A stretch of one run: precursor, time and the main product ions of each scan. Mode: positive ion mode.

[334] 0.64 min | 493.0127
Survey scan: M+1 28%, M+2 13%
strong (>30%): 247.0040 104.9928
medium (5-30%): 342.1701 329.0043 294.2224 194.7710 186.9941 86.0861 81.9132 59.9512

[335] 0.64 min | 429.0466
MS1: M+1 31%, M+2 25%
strong (>30%): 359.0306 295.6101 292.8604 184.7660 131.6560 93.4330 57.6646 52.3905 50.0071

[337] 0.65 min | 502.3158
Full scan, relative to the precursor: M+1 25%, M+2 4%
strong (>30%): 88.1126
medium (5-30%): 462.2039 359.9644 289.7870 276.2165 208.0354 144.8897

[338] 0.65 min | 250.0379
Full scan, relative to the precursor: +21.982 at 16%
strong (>30%): 236.8785 229.0019 227.0409 227.0213 204.0103

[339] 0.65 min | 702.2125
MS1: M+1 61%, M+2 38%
strong (>30%): 606.0245 395.8050 91.1131 91.0078 86.9573 82.8792

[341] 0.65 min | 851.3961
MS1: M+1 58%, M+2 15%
strong (>30%): 437.1931
medium (5-30%): 689.7869 641.9191 384.3125 223.9750 87.8746

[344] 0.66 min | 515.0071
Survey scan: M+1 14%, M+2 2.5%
strong (>30%): 268.9978 186.9953 104.9927
medium (5-30%): 207.1422

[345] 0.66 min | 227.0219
strong (>30%): 144.0322 62.9826
medium (5-30%): 227.0217 204.8417 181.0743 167.0561 163.0634 162.0427 144.9848 139.0269 126.0223 121.0163 76.9392

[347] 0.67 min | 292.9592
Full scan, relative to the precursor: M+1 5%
strong (>30%): 128.9535
weak (<5%): 220.8097 215.5570 128.7177 115.0600 64.8109 55.4576 54.1401 50.5022

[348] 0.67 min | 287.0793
strong (>30%): 275.8691 229.0014 227.0223 204.9930 62.9826
medium (5-30%): 162.8779 82.0365

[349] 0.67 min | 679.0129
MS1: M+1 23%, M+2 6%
strong (>30%): 268.9981 213.7701 186.9955 104.9926

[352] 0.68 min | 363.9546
strong (>30%): 122.1543 104.9931
medium (5-30%): 160.5510 94.6270 66.3474 61.3557 57.2429 56.7364

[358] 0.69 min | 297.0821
strong (>30%): 283.0299 91.0576
medium (5-30%): 281.0500 245.1887 225.0441 175.0751 57.0372 54.0713 53.0726

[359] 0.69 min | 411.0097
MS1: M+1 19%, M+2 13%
strong (>30%): 247.0026 104.9926
medium (5-30%): 225.4989 147.4126 134.7661 78.3786 69.3727 63.5919

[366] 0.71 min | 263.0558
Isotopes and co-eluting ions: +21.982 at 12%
strong (>30%): 263.0561 179.0764 161.0658 137.0296 119.0191 104.9928
medium (5-30%): 220.1669 127.9282 85.9874 68.9205

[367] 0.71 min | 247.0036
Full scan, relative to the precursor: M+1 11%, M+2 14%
strong (>30%): 104.9927
weak (<5%): 203.9856 139.0268 124.0874

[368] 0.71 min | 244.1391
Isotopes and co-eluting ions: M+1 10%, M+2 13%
strong (>30%): 179.0764 161.0659 160.0455 142.0350 137.0295 119.0192
medium (5-30%): 184.0822 101.0088
weak (<5%): 203.1125

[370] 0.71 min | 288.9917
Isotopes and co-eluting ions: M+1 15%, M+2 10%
strong (>30%): 104.9926 64.9782
medium (5-30%): 229.0005 97.1310

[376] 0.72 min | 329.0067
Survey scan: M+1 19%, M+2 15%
strong (>30%): 104.9927
medium (5-30%): 247.0042 227.0221
weak (<5%): 285.3027 229.0012

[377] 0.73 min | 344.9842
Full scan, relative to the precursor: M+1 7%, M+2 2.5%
strong (>30%): 104.9927
medium (5-30%): 303.0539 262.9821 261.0300 71.9858

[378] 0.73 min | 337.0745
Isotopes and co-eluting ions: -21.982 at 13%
strong (>30%): 337.0746
weak (<5%): 109.8059 101.2507 95.4398 92.1609 66.4570

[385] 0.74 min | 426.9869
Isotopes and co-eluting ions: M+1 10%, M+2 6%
strong (>30%): 410.4450 404.0102 262.9810 134.8773 104.9928 96.0664 96.0584 60.0721
medium (5-30%): 53.9868 50.9310

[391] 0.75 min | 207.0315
strong (>30%): 161.0468 143.0360
medium (5-30%): 198.8001 142.0345 134.0586 120.0201 86.0021

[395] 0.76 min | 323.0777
strong (>30%): 300.0620
medium (5-30%): 299.0624 284.0314 181.8883 127.1319 104.9930
weak (<5%): 119.8800 85.0441

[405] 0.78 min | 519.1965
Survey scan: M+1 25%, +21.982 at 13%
strong (>30%): 437.1942
medium (5-30%): 404.3949 396.8363 393.2592 343.6900 299.0637 283.8695 192.9492 180.9461 137.0434

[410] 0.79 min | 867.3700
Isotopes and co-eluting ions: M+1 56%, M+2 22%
strong (>30%): 453.1675
medium (5-30%): 625.3995 298.6805 159.4139 138.4003
weak (<5%): 111.4727 82.5717

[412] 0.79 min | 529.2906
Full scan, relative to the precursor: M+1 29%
strong (>30%): 115.0866
medium (5-30%): 363.9969 221.1013 161.8750 115.0799 62.0544 55.9099

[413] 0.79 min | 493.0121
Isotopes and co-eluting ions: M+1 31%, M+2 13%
strong (>30%): 389.9757 339.0442 247.0028 186.9950 129.8810 107.0469 104.9927

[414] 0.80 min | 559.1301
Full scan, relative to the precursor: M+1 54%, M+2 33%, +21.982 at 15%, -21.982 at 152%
strong (>30%): 559.1260 516.8458 448.4423 422.3631 154.8113 99.1303

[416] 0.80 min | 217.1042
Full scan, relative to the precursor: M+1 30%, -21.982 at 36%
strong (>30%): 217.1050
medium (5-30%): 180.8910 123.2062 119.2821 111.8041 110.6799 105.9186 92.1559 63.7982

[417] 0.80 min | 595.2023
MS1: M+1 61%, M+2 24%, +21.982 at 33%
strong (>30%): 532.9450 456.9124 448.6911 364.2288 257.1523 108.0447 59.0616

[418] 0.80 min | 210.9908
strong (>30%): 193.1337 169.0345 140.1246

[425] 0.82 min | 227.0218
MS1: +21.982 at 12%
strong (>30%): 181.0745 163.0634 162.0429 144.0321 121.0169 62.9826
medium (5-30%): 227.0207 167.0561 140.1055 139.0271

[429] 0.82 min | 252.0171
strong (>30%): 229.0010 210.0094 110.8506 54.0276

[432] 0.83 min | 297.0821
strong (>30%): 283.0302 91.0580
medium (5-30%): 281.0507 266.9983 225.0435 73.0476
weak (<5%): 265.0217 166.9698 98.1049

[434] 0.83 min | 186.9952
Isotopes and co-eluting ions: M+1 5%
strong (>30%): 104.9927

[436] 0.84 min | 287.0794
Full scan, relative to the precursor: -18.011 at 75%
strong (>30%): 229.0013 227.0415 227.0212 204.9941 171.8956 112.8500 98.0015 63.0855

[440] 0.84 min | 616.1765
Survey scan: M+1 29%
strong (>30%): 616.1845 141.1969 79.3576 50.4725

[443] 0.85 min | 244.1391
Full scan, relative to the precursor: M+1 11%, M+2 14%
strong (>30%): 179.0763 161.0659 160.0456 142.0350 137.0295 119.0192
medium (5-30%): 184.0820 101.0090

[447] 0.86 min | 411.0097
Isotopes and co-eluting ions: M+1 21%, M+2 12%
strong (>30%): 247.0044 104.9926
medium (5-30%): 347.7993 142.1329 125.8274 73.0284 61.9815

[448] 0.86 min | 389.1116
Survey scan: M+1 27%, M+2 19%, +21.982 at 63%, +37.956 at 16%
strong (>30%): 139.5971 130.2747 127.6564 104.9930 96.4142 90.9318 87.7203 68.4859 55.8788 51.8515

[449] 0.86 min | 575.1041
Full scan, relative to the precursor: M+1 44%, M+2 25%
strong (>30%): 545.4634 505.4636 106.3750 99.9077 97.5716 77.8509 72.6338

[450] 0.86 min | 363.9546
strong (>30%): 326.2560 255.8233 235.8210 104.9927
medium (5-30%): 188.0368

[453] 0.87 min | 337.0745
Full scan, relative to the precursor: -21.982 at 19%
strong (>30%): 337.0749
weak (<5%): 259.9783 193.7955 58.0555

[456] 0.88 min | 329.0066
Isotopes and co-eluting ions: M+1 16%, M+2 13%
strong (>30%): 104.9927
medium (5-30%): 247.0042 227.0226
weak (<5%): 200.9358 185.1802 116.8477 114.8392 65.0941

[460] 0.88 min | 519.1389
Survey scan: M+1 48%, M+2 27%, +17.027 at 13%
strong (>30%): 437.1914 353.6652 299.0626
medium (5-30%): 51.0216

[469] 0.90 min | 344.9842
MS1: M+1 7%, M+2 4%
strong (>30%): 261.0307 104.9927
medium (5-30%): 314.1674 262.9811 231.8979 150.0008

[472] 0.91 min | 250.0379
strong (>30%): 247.0123 229.0005 182.8877 115.9936 52.0129

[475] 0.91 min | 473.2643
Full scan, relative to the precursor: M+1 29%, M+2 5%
strong (>30%): 59.0613

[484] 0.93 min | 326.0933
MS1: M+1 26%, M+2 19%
strong (>30%): 261.0306
medium (5-30%): 224.7935 117.5691 111.7917 73.4077 66.3552 63.9820 57.4359 54.8004 54.1798

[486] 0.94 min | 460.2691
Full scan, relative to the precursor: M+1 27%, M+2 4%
strong (>30%): 119.0857
medium (5-30%): 321.7836 208.1614 135.0797

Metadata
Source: Homo sapiens
Mass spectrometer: Thermo Scientific Q Exactive Orbitrap
Run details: time: 12 months after transplantation; material: cerebrospinal fluid; method: lipidomics positive mode; clinical group: secondary progressive multiple sclerosis; treatment: intracerebroventricular transplantation of allogeneic neural stem cells; time group: FU12
Title: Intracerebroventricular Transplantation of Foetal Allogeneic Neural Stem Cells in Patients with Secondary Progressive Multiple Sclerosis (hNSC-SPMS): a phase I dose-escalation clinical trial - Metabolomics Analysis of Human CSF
